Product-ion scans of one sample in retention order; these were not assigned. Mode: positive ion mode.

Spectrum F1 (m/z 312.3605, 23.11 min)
312.3608 (100), 310.8048 (1), 283.1633 (1), 269.1956 (1)

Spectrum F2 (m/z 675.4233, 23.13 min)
673.5732 (7), 657.3951 (8), 634.3805 (6), 577.1346 (5), 446.2437 (5), 403.2451 (10), 372.2420 (6), 291.2557 (14), 270.0360 (6), 269.1300 (5), 106.0671 (5), 105.0667 (100), 103.0535 (9), 91.0514 (5)

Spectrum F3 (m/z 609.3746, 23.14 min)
607.3645 (9), 606.4996 (5), 606.3276 (5), 539.3662 (6), 339.2195 (6), 321.2279 (9), 316.1145 (12), 314.2296 (6), 313.2265 (8), 307.2514 (9), 292.2449 (8), 291.2426 (100), 105.0676 (21), 99.0445 (7)

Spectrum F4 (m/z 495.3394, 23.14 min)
462.3022 (27), 397.2465 (26), 389.2516 (24), 339.2432 (26), 309.1769 (25), 291.2389 (100), 290.1679 (33), 131.0895 (21), 130.0384 (68), 121.0584 (25), 110.0557 (45), 107.0841 (21), 96.0488 (25), 93.0709 (24)

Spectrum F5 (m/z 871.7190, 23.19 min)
603.4438 (1), 584.4898 (4), 583.4853 (22), 582.4848 (46), 581.4807 (20), 313.2240 (2), 294.2422 (2), 293.2477 (15), 292.2459 (78), 291.2443 (100), 291.0786 (1)

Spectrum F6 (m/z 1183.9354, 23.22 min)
1183.9338 (1), 895.6974 (3), 894.6960 (12), 893.6953 (20), 605.4637 (7), 604.4628 (39), 603.4590 (99), 355.2539 (5), 354.2514 (23), 331.2387 (1), 315.2289 (2), 314.2289 (22), 313.2258 (100)

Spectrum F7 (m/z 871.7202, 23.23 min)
603.4673 (1), 584.5114 (2), 583.4816 (17), 582.4809 (46), 582.2344 (1), 581.4819 (20), 335.2003 (1), 313.2166 (2), 293.2455 (15), 292.2478 (60), 291.2435 (100), 291.0618 (1)

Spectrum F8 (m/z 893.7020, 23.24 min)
733.4610 (8), 680.8149 (10), 605.4659 (65), 604.4704 (64), 603.4609 (28), 472.3228 (9), 355.2443 (21), 354.2431 (30), 335.2155 (11), 316.1094 (11), 315.2347 (27), 314.2297 (51), 313.2256 (100), 291.2598 (11)

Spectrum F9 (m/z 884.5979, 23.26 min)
876.6872 (80), 738.4391 (86), 597.2909 (70), 566.2476 (89), 547.4967 (71), 486.3971 (68), 469.2193 (61), 451.2431 (98), 434.3466 (77), 432.1577 (62), 340.1303 (75), 331.2239 (86), 291.2495 (100), 133.1226 (66)

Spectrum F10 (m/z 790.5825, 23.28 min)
790.5875 (100), 775.5251 (4), 774.5546 (16), 773.5604 (15), 581.4207 (6), 523.3846 (6), 431.3228 (17), 430.3259 (5), 429.3097 (7), 423.2045 (5), 412.3185 (6), 292.2152 (5), 291.2328 (12), 115.0711 (4)

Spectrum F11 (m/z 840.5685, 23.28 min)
825.5413 (68), 824.5430 (71), 823.5425 (100), 731.4326 (44), 706.2889 (40), 585.1964 (42), 489.1632 (39), 446.2516 (44), 442.3040 (45), 370.1319 (45), 338.2205 (40), 287.1045 (41), 136.0713 (39), 104.1049 (51)

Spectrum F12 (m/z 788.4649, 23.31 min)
773.5548 (7), 617.5152 (3), 498.2101 (3), 447.3285 (3), 431.3257 (9), 430.3193 (52), 429.3199 (100), 412.3067 (11), 411.3078 (23), 407.3038 (5), 349.2488 (3), 145.0607 (4), 117.0890 (4), 109.0976 (6)

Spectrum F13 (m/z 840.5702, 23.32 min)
840.5765 (100), 825.5264 (16), 824.5377 (36), 823.5328 (19), 795.7323 (9), 572.2696 (9), 548.3549 (10), 455.8212 (11), 343.1314 (11), 303.1193 (13), 289.7055 (9), 278.2206 (9), 277.2209 (11), 148.0916 (9)

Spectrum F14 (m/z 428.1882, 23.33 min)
428.1886 (100), 412.1852 (5), 411.1779 (19), 410.1760 (91), 396.1635 (5), 379.1631 (3), 378.1529 (9), 350.1606 (5), 323.1170 (4), 322.1236 (19), 178.0372 (4), 119.0855 (3), 107.0812 (3), 105.0665 (5)

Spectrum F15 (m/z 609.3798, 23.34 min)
609.3779 (3), 607.4286 (5), 429.3392 (4), 338.2731 (5), 327.1920 (3), 316.2758 (8), 313.2132 (3), 292.2443 (7), 291.2437 (33), 121.0640 (4), 109.0298 (3), 106.0758 (14), 105.0695 (100), 103.0540 (4)

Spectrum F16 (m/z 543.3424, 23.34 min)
541.4347 (12), 541.2774 (12), 385.2043 (13), 373.2028 (9), 366.2347 (8), 314.2051 (8), 310.0746 (11), 309.1803 (8), 292.0506 (13), 291.2364 (16), 121.0672 (11), 111.0493 (11), 106.0691 (9), 105.0655 (100)

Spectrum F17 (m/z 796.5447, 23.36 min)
796.5358 (100), 781.5150 (3), 780.5153 (15), 779.5148 (11), 509.2433 (2), 450.1627 (2), 423.2032 (5), 322.2562 (2), 321.2419 (2), 291.2415 (2), 278.2099 (3), 133.0801 (5), 122.0657 (2), 121.0624 (3)

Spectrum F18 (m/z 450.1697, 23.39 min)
450.1654 (100), 448.3359 (9), 403.2304 (6), 366.2594 (6), 322.2014 (7), 313.2184 (12), 312.0736 (7), 297.2136 (7), 282.9627 (6), 163.1545 (9), 145.1108 (6), 112.0876 (6), 105.0682 (8), 97.0592 (6)

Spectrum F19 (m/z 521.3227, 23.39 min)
519.3778 (7), 519.2529 (7), 439.3127 (5), 404.1157 (8), 330.1170 (5), 312.1209 (6), 301.1233 (4), 300.0827 (10), 291.2456 (7), 289.0964 (5), 288.0884 (24), 270.0710 (13), 106.0679 (11), 105.0674 (100)

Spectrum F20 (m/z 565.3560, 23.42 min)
563.4023 (4), 441.2614 (3), 406.8850 (3), 373.2198 (4), 353.2182 (3), 321.7324 (4), 307.2567 (3), 295.1718 (3), 291.2390 (10), 269.1622 (3), 130.0456 (7), 106.0678 (5), 105.0682 (100), 103.0506 (14)

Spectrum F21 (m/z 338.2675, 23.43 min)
336.2271 (64), 322.2218 (50), 309.2221 (74), 306.1678 (71), 301.2165 (78), 291.2291 (51), 289.2626 (64), 285.2121 (56), 263.1779 (54), 247.1951 (51), 123.0776 (51), 117.0667 (64), 109.0933 (100), 91.0475 (71)

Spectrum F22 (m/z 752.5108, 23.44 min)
752.5128 (100), 749.3963 (2), 737.4959 (2), 736.4969 (8), 735.4880 (16), 623.3701 (2), 322.2684 (1), 321.2392 (1), 309.1850 (1), 278.2178 (2), 277.2214 (2), 133.0871 (1), 121.0630 (1), 103.0496 (1)

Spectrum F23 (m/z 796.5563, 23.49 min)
780.5059 (74), 779.5161 (100), 761.9645 (42), 664.3690 (43), 597.1404 (38), 550.3922 (39), 484.1349 (48), 451.1806 (40), 279.0534 (46), 277.2066 (39), 275.1616 (39), 149.0972 (44), 133.0768 (46), 121.0605 (38)

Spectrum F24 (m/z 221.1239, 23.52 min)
165.0939 (31), 131.0422 (45), 121.0662 (59), 118.0735 (27), 117.0658 (60), 115.0533 (66), 109.0943 (25), 107.0412 (27), 105.0649 (100), 104.0525 (37), 103.0503 (42), 95.0835 (42), 92.0442 (29), 91.0534 (76)

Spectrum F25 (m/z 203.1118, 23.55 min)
123.0778 (26), 121.0909 (13), 118.0549 (35), 117.1578 (27), 117.0621 (15), 116.0529 (33), 114.0404 (34), 104.0456 (33), 103.0531 (100), 92.0433 (39), 91.0477 (20), 53.9363 (22)

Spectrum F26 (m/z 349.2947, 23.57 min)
333.2282 (65), 322.2281 (60), 318.1390 (53), 317.2004 (63), 313.2747 (60), 307.2646 (51), 291.2492 (41), 289.2479 (51), 282.2205 (57), 273.2467 (60), 151.0956 (49), 131.1063 (100), 111.0792 (57), 91.0498 (51)

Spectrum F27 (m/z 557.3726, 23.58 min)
557.3727 (100), 555.3907 (2), 516.3719 (3), 515.3620 (4), 441.3198 (2), 440.3126 (14), 394.3132 (6), 392.2876 (1), 352.3044 (1), 283.2170 (2), 277.2079 (1), 105.0691 (2), 99.0953 (2), 98.0908 (9)

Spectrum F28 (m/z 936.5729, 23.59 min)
922.5515 (76), 871.1767 (76), 696.2109 (88), 661.3436 (78), 546.3954 (75), 544.3062 (78), 539.2824 (76), 483.2379 (75), 434.3370 (80), 422.2083 (78), 399.1405 (100), 307.2595 (84), 306.1350 (86), 293.2433 (90)

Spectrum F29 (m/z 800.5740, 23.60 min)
800.5798 (60), 766.5393 (31), 765.5556 (30), 587.0160 (21), 503.3149 (38), 461.3418 (37), 459.2927 (18), 444.2542 (17), 443.3360 (18), 393.4725 (21), 308.2610 (35), 307.2636 (100), 282.2976 (17), 173.0845 (19)

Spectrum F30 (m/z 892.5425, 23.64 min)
877.5295 (100), 876.5173 (96), 581.4162 (53), 542.1650 (75), 536.2656 (66), 409.2425 (63), 401.1212 (59), 400.3264 (54), 399.1968 (82), 317.9792 (55), 129.0512 (61), 121.0574 (63), 105.0686 (89), 91.0481 (86)

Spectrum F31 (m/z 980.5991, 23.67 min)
980.5931 (100), 965.5713 (30), 964.5591 (20), 963.5981 (11), 947.6662 (11), 807.4232 (13), 651.1591 (10), 406.3223 (10), 374.2184 (9), 147.0770 (13), 133.0907 (11), 132.0826 (10), 121.0658 (13), 105.0676 (90)

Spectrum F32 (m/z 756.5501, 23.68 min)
756.5412 (100), 754.4326 (10), 753.5105 (9), 752.4992 (8), 741.3723 (11), 740.4999 (9), 739.5302 (10), 722.4955 (26), 721.4994 (34), 598.4769 (9), 459.2802 (17), 365.2116 (10), 325.2789 (8), 307.2635 (60)

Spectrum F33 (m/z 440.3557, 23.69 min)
438.4606 (46), 438.2382 (24), 423.3203 (100), 421.2230 (24), 417.9996 (20), 399.1941 (22), 335.2710 (28), 324.1328 (21), 292.0499 (23), 283.1682 (63), 281.1963 (26), 267.2691 (21), 127.1135 (21), 105.0787 (23)

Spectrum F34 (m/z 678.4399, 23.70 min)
678.4439 (100), 676.4125 (15), 663.4341 (7), 662.4124 (14), 661.4445 (17), 659.3734 (10), 549.2913 (7), 539.2713 (7), 367.1913 (12), 365.2473 (11), 321.2357 (16), 291.2500 (7), 277.2135 (16), 103.0336 (8)

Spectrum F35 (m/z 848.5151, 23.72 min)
833.4868 (35), 832.4858 (33), 729.4748 (15), 728.4034 (18), 640.4039 (20), 432.1141 (14), 399.1823 (20), 374.2076 (24), 359.0222 (19), 308.2579 (14), 133.1091 (17), 107.0567 (15), 106.0622 (23), 105.0684 (100)

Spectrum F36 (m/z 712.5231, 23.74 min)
712.5172 (100), 710.4828 (14), 696.4703 (8), 678.4828 (23), 677.4811 (41), 416.2514 (7), 415.2493 (28), 313.2501 (6), 308.2644 (43), 307.2594 (77), 291.2434 (7), 109.0949 (7), 105.0644 (8), 95.0786 (8)

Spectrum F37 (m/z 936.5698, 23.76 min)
936.5773 (18), 921.5448 (24), 920.5390 (23), 908.7574 (19), 802.5194 (19), 767.3989 (22), 514.2598 (17), 501.2137 (17), 374.2308 (22), 330.1705 (19), 281.1028 (19), 119.0928 (17), 105.0673 (100), 103.0415 (19)

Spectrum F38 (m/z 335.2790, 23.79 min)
333.1726 (50), 319.7526 (31), 319.2272 (56), 319.0451 (38), 317.2144 (35), 300.3342 (22), 291.2672 (100), 285.1451 (60), 277.0961 (34), 130.0697 (50), 122.0997 (42), 109.0615 (67), 98.0567 (43), 95.0812 (44)

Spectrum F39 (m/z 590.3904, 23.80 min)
590.3820 (100), 574.3608 (9), 573.3689 (37), 462.2500 (19), 461.2256 (33), 452.1952 (8), 427.1494 (7), 330.1902 (11), 293.1974 (8), 279.1520 (11), 277.2109 (19), 121.0661 (9), 118.0755 (10), 103.0344 (47)

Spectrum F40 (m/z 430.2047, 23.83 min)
430.2049 (100), 428.1666 (3), 412.1863 (12), 380.1630 (6), 379.2779 (2), 352.1756 (5), 340.1405 (2), 324.1302 (4), 307.2724 (4), 265.1758 (3), 121.0973 (2), 119.0798 (5), 105.0670 (4), 93.0635 (3)

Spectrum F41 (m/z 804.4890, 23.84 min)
804.4865 (88), 789.4710 (26), 788.4623 (83), 787.6532 (18), 787.4617 (49), 770.4619 (17), 617.5019 (30), 568.3232 (23), 532.0673 (19), 425.2100 (23), 409.3026 (20), 320.1911 (20), 308.2340 (22), 105.0651 (100)

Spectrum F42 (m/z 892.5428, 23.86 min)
877.5225 (31), 533.1981 (18), 531.0967 (15), 493.2675 (15), 490.2299 (12), 424.1487 (12), 374.2024 (25), 337.1975 (14), 271.1541 (16), 270.0158 (14), 131.0897 (27), 121.0637 (13), 106.0734 (19), 105.0703 (100)

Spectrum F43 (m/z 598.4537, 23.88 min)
598.4519 (100), 596.3578 (18), 595.4536 (14), 582.4451 (18), 581.4255 (58), 457.3973 (15), 390.2957 (19), 352.2515 (17), 331.2284 (19), 321.2751 (15), 291.2164 (31), 157.1280 (19), 115.0808 (20), 99.0697 (30)

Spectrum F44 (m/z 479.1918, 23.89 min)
477.2790 (100), 476.3872 (36), 461.2854 (42), 443.3727 (43), 442.3165 (35), 431.1578 (40), 403.9024 (37), 393.2592 (39), 382.1657 (36), 325.1307 (40), 296.2691 (33), 119.0953 (38), 110.0638 (39), 103.0493 (64)

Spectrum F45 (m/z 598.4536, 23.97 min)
598.4479 (100), 596.2648 (13), 583.4191 (10), 582.4257 (23), 581.4253 (51), 579.3502 (10), 390.1528 (11), 365.1281 (12), 349.2600 (10), 309.2246 (9), 289.2096 (10), 273.2073 (13), 115.0715 (32), 99.0768 (9)

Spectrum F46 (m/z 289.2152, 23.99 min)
289.2132 (100), 273.2280 (5), 260.3209 (1), 163.0926 (4), 119.0836 (4), 109.9403 (2), 109.0616 (4), 98.0626 (3), 95.0811 (4)

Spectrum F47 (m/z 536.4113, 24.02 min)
502.3765 (6), 501.3715 (8), 326.2749 (2), 325.2727 (8), 313.2621 (2), 309.2634 (3), 308.2642 (18), 307.2628 (100), 270.0325 (2), 119.0802 (2), 117.0883 (2), 109.0931 (2), 105.0711 (2), 99.0399 (3)

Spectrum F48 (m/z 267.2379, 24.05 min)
148.8898 (7), 133.0958 (17), 123.1156 (67), 121.1060 (16), 110.1147 (20), 109.1018 (61), 107.9394 (11), 107.0848 (43), 98.9838 (31), 97.0928 (15), 96.0832 (6), 95.0790 (100), 92.9512 (10), 91.0551 (14)

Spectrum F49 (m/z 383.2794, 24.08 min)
381.4312 (10), 381.2561 (25), 368.3575 (9), 345.2240 (10), 344.1414 (17), 343.1269 (100), 340.1503 (12), 320.2193 (9), 307.2553 (10), 271.1504 (15), 159.1122 (12), 157.1014 (13), 111.1157 (10), 110.0770 (12)

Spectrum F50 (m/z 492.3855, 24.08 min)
457.3663 (3), 325.2820 (4), 309.2769 (4), 308.2640 (17), 307.2610 (100), 130.0385 (6), 119.1009 (2), 111.1188 (2), 109.0961 (5), 107.0822 (5), 99.0418 (3), 95.0806 (5), 93.0643 (2), 91.0505 (3)

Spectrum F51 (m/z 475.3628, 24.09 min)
473.4802 (43), 473.3190 (100), 458.2751 (50), 455.2951 (40), 439.3413 (41), 423.3219 (65), 344.2780 (52), 343.1317 (77), 339.2418 (46), 308.2634 (39), 291.2589 (59), 288.0944 (34), 279.2340 (36), 129.0696 (42)

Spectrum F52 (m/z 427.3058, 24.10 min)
425.4258 (71), 410.3892 (94), 382.2115 (60), 382.0972 (59), 361.2738 (79), 355.2512 (85), 350.2179 (55), 343.1341 (70), 317.2169 (59), 309.1994 (60), 273.1747 (100), 133.0813 (66), 105.0903 (60), 95.0766 (59)

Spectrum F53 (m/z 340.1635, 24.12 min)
340.1608 (34), 303.2423 (2), 294.1444 (2), 281.1458 (31), 280.1439 (100), 262.1382 (5), 192.0586 (2), 185.0787 (2), 167.0634 (3), 141.0856 (2), 140.0442 (6), 109.1028 (2), 95.0836 (3), 91.0535 (2)

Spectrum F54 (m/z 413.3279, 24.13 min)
411.3163 (89), 397.3216 (40), 396.3419 (100), 361.2288 (48), 352.3596 (69), 346.2598 (43), 342.2860 (39), 331.2083 (53), 317.1959 (41), 307.2621 (77), 276.1799 (41), 126.0909 (43), 101.0682 (46), 98.0575 (50)

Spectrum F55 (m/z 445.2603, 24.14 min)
445.2574 (100), 443.2832 (12), 443.0728 (5), 428.2981 (7), 427.3141 (17), 334.1405 (6), 333.1259 (10), 326.2281 (5), 316.1801 (15), 315.1790 (61), 307.2603 (35), 307.0821 (5), 278.2027 (5), 277.2141 (8)

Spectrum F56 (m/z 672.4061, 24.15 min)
672.4003 (97), 670.5161 (58), 669.4086 (67), 656.3638 (53), 655.3934 (68), 551.3134 (67), 423.2791 (75), 380.1281 (38), 373.2118 (39), 343.2260 (33), 308.2595 (91), 308.1520 (30), 190.9835 (30), 105.0705 (100)

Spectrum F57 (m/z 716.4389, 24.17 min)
716.4373 (100), 701.4274 (7), 700.4163 (34), 699.4042 (48), 596.3405 (10), 595.3365 (34), 417.2465 (7), 373.2088 (11), 353.2088 (9), 349.2273 (7), 313.1684 (10), 269.1588 (7), 105.0679 (70), 101.0564 (17)

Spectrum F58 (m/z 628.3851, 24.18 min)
628.3823 (29), 626.3912 (43), 625.3890 (35), 612.3679 (35), 611.3699 (52), 508.2901 (37), 507.2915 (65), 403.2311 (43), 373.2033 (33), 309.2706 (14), 308.2654 (28), 307.2663 (23), 121.0616 (15), 105.0689 (100)

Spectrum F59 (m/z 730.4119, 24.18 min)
730.4124 (100), 728.5072 (16), 714.3960 (11), 713.3640 (15), 610.3290 (11), 373.2178 (11), 367.2021 (8), 355.2702 (10), 133.0778 (8), 133.0286 (9), 121.0570 (13), 106.0726 (12), 105.0693 (64), 95.0772 (8)

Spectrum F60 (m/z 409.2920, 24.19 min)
409.2917 (100), 407.3509 (5), 392.3904 (2), 389.2780 (2), 347.3181 (2), 345.1477 (3), 330.2693 (3), 329.2413 (2), 323.2739 (2), 305.2242 (3), 135.0771 (3), 122.0574 (2), 121.0597 (4), 106.0349 (3)

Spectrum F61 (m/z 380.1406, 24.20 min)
380.1387 (100), 349.1268 (3), 329.2945 (4), 322.1244 (7), 321.1270 (9), 320.1121 (27), 311.2660 (25), 301.2508 (5), 294.1089 (10), 293.1048 (16), 292.0962 (5), 119.0876 (5), 107.0664 (4), 105.0686 (3)

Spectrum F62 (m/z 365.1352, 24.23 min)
365.1370 (100), 363.2715 (4), 349.2138 (4), 347.3761 (3), 347.2621 (4), 325.1465 (3), 302.2453 (3), 297.1244 (3), 269.1811 (3), 179.8950 (4), 121.1001 (4), 117.0651 (5), 109.0648 (3), 107.0820 (4)

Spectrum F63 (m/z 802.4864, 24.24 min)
785.4111 (28), 650.3348 (25), 588.3779 (32), 461.3403 (27), 444.3437 (47), 443.3346 (100), 442.3194 (30), 430.1699 (27), 426.3103 (63), 425.3280 (28), 421.2283 (59), 403.3843 (26), 371.4098 (26), 133.1236 (27)

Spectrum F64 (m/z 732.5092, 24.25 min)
730.4321 (19), 715.4617 (24), 698.4664 (24), 697.4622 (24), 681.4612 (13), 680.4579 (55), 679.4492 (100), 662.4321 (13), 661.4559 (16), 421.2342 (54), 356.2629 (16), 355.2582 (90), 337.2548 (25), 105.0680 (14)

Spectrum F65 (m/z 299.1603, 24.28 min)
296.8878 (40), 282.2817 (88), 282.1113 (100), 267.2042 (62), 265.1700 (74), 139.9639 (69), 133.0847 (43), 133.0244 (50), 132.8855 (38), 111.1300 (84), 72.0539 (26)

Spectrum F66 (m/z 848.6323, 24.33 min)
848.6270 (100), 832.5999 (58), 831.6084 (32), 553.3599 (24), 454.2409 (36), 453.3297 (58), 421.2401 (58), 407.2960 (49), 355.1039 (32), 349.2577 (51), 343.1240 (81), 309.1201 (23), 117.0890 (36), 105.0693 (27)

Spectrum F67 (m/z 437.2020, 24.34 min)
435.2952 (100), 400.3497 (47), 394.2227 (47), 391.3212 (47), 382.3146 (47), 338.1872 (49), 319.2143 (45), 309.1242 (48), 270.3025 (47), 259.2398 (52), 254.0251 (47), 137.0921 (48), 117.0647 (49), 106.0916 (48)

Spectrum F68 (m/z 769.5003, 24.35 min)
767.6072 (7), 753.4766 (12), 752.4918 (49), 751.4834 (100), 750.5089 (7), 745.4850 (6), 589.7658 (6), 453.3262 (7), 421.2334 (26), 399.2504 (11), 371.1136 (8), 343.1384 (8), 112.1279 (6), 105.0704 (8)

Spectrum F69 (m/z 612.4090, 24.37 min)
609.4633 (59), 609.3414 (44), 422.2220 (42), 415.2984 (100), 397.3010 (51), 359.2589 (43), 353.2060 (40), 343.1391 (74), 330.7288 (65), 316.1982 (41), 313.2191 (42), 121.0748 (53), 117.0822 (50), 105.0656 (82)

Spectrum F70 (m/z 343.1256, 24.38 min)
341.2486 (100), 327.2220 (41), 327.0716 (42), 307.2751 (33), 294.1588 (32), 293.2269 (40), 287.0460 (30), 267.1776 (62), 133.0854 (29), 115.0517 (32), 107.0855 (61), 105.0338 (33), 101.0872 (35), 91.0477 (32)

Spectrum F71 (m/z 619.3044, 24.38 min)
617.3945 (35), 603.4018 (50), 457.3689 (17), 456.3780 (15), 399.2395 (20), 362.1683 (26), 323.2348 (19), 323.1376 (20), 322.1585 (60), 321.1458 (100), 303.2179 (14), 277.2165 (39), 253.1463 (15), 100.0742 (14)

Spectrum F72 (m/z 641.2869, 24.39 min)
639.5119 (12), 639.3816 (14), 464.1817 (7), 399.2277 (9), 384.1527 (9), 361.1318 (10), 344.1436 (16), 343.1293 (100), 326.1995 (11), 317.1750 (9), 316.1021 (8), 291.2645 (7), 279.0644 (7), 121.1012 (7)

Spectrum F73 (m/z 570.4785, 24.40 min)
570.4703 (100), 550.1996 (8), 538.3187 (9), 437.2101 (12), 417.2469 (15), 411.2302 (8), 343.1439 (12), 279.7231 (9), 274.1741 (26), 270.0409 (11), 266.1642 (9), 121.0998 (9), 105.0665 (12), 101.0684 (10)

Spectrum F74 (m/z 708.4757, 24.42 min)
708.4831 (100), 706.5005 (3), 693.4547 (6), 692.4628 (24), 691.4612 (34), 681.2660 (2), 421.2178 (2), 409.2703 (3), 397.2424 (3), 394.3058 (2), 321.2262 (4), 277.2186 (2), 133.0884 (3), 121.0628 (5)

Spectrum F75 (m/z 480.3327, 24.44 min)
478.3767 (26), 478.1913 (26), 460.2989 (31), 447.2766 (25), 438.1494 (25), 414.1248 (32), 407.2058 (31), 384.1572 (31), 343.1232 (100), 297.1581 (24), 241.0392 (20), 133.0785 (27), 103.0678 (24), 95.0815 (42)

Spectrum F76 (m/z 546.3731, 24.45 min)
544.3937 (98), 528.3705 (52), 527.3719 (85), 426.3143 (51), 411.2926 (100), 391.1472 (58), 367.1256 (60), 345.1421 (55), 292.2328 (90), 291.2256 (75), 270.0233 (100), 121.0625 (94), 120.0450 (52), 107.0451 (56)

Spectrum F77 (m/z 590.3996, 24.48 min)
588.3743 (17), 573.3955 (22), 571.3762 (15), 527.3820 (16), 519.3165 (17), 461.2309 (17), 407.2080 (19), 360.2669 (14), 353.2379 (22), 343.1588 (26), 309.1983 (20), 293.2070 (35), 291.2306 (100), 121.0669 (27)

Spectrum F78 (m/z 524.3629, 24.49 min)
522.5055 (50), 522.3253 (70), 522.2057 (62), 498.4606 (52), 477.1324 (47), 441.2719 (65), 405.3210 (39), 319.2397 (39), 309.1851 (44), 292.2320 (100), 291.2266 (89), 121.0676 (73), 119.0728 (55), 103.0071 (40)

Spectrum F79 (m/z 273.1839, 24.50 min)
273.1817 (100), 271.2026 (9), 271.0351 (3), 267.8904 (5), 256.1655 (5), 255.1676 (39), 231.2515 (3), 152.0118 (3), 133.0984 (11), 129.0799 (10), 121.1071 (12), 107.1026 (15), 100.0714 (10), 95.0842 (14)

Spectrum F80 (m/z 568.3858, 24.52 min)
566.3688 (22), 565.3405 (16), 547.3124 (21), 441.2805 (20), 360.1240 (29), 353.2319 (27), 335.2644 (16), 311.1867 (18), 299.1854 (16), 292.2241 (29), 291.2275 (100), 255.2249 (19), 121.0689 (30), 109.0904 (22)

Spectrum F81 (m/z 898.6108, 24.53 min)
750.1832 (51), 655.9067 (49), 604.7003 (45), 512.3981 (44), 499.4539 (42), 477.1654 (53), 420.3112 (42), 356.1742 (47), 323.0819 (43), 321.9738 (42), 309.9667 (59), 309.1925 (100), 304.0839 (44), 298.8996 (41)

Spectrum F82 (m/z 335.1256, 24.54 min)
333.2020 (59), 317.3073 (43), 316.0654 (49), 303.1274 (53), 302.0497 (43), 299.2268 (71), 264.9745 (51), 167.0579 (76), 130.0323 (98), 111.0558 (100), 107.0533 (61), 103.0537 (69), 101.0492 (76), 99.0440 (96)

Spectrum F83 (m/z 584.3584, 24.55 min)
584.3593 (26), 568.3440 (24), 567.3235 (27), 464.2714 (35), 463.2650 (100), 459.1874 (16), 414.2952 (15), 373.2072 (17), 359.2106 (22), 343.1279 (22), 335.1125 (15), 316.1191 (15), 105.0667 (71), 91.0497 (19)

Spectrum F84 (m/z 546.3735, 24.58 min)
544.4445 (26), 527.3687 (36), 513.3413 (26), 512.3369 (26), 503.3102 (47), 459.2694 (27), 403.2398 (36), 317.2213 (36), 292.2400 (52), 291.2282 (100), 273.1946 (24), 133.0776 (66), 107.0531 (36), 104.0554 (25)

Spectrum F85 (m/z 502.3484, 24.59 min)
500.3947 (100), 482.3944 (14), 442.2128 (33), 435.2697 (7), 354.1347 (10), 344.1399 (9), 295.1574 (12), 292.2350 (11), 291.2256 (38), 273.2266 (7), 259.1628 (7), 121.0650 (21), 105.0723 (17), 103.0309 (11)

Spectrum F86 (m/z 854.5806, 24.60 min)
854.5838 (100), 839.6043 (28), 838.5562 (73), 837.5729 (35), 543.0212 (25), 536.3417 (26), 481.0438 (22), 468.1837 (23), 467.1790 (24), 331.3799 (22), 319.3245 (28), 291.2310 (31), 247.2122 (28), 133.0815 (23)

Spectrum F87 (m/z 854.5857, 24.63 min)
854.5881 (100), 840.5411 (18), 839.5438 (31), 838.5688 (41), 837.5703 (18), 558.3346 (24), 480.3593 (21), 479.0862 (18), 446.3200 (16), 410.2318 (15), 375.2301 (16), 343.1286 (81), 291.2242 (38), 277.1184 (15)

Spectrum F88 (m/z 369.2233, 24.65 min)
369.2253 (100), 367.2524 (4), 351.3007 (6), 346.0965 (4), 335.2931 (3), 324.3179 (13), 295.2245 (6), 272.1973 (4), 230.0548 (4), 123.0416 (3), 121.0593 (4), 117.0667 (3), 107.0907 (4), 102.0668 (4)

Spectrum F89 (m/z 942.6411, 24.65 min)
926.5822 (18), 513.3065 (20), 468.2516 (22), 462.1479 (21), 419.1645 (19), 414.3152 (18), 380.3486 (26), 359.1166 (19), 347.2680 (21), 344.2165 (24), 343.2264 (17), 343.1270 (100), 335.1312 (27), 330.1931 (18)

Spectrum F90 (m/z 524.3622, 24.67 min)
507.3090 (23), 503.2974 (20), 441.2684 (20), 397.2213 (33), 335.2524 (50), 333.2372 (19), 317.2474 (31), 297.1883 (19), 292.2351 (17), 291.2296 (100), 122.0650 (18), 121.0654 (42), 109.0646 (17), 107.0506 (20)

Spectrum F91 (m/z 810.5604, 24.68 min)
810.5555 (100), 794.5414 (23), 793.5234 (15), 753.5848 (4), 561.9355 (4), 380.2960 (4), 359.2114 (4), 343.1316 (5), 336.2558 (5), 291.2241 (10), 281.1630 (5), 260.1302 (4), 121.0723 (6), 107.0221 (5)

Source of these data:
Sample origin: Bacteria (unidentified marine isolate)
Mass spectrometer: micrOTOF-Q II
Preparation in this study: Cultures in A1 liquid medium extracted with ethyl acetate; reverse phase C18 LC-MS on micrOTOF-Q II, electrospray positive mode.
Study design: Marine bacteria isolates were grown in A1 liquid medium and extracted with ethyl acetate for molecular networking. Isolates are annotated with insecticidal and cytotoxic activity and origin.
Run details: extract: ethyl acetate; material: bacterial culture extract; insecticidal activity class: C; method: C18 reverse phase, ESI positive, micrOTOF-Q II; medium: A1 liquid medium
Title: Dataset Creation from GNPS Molcular Networking
Accession: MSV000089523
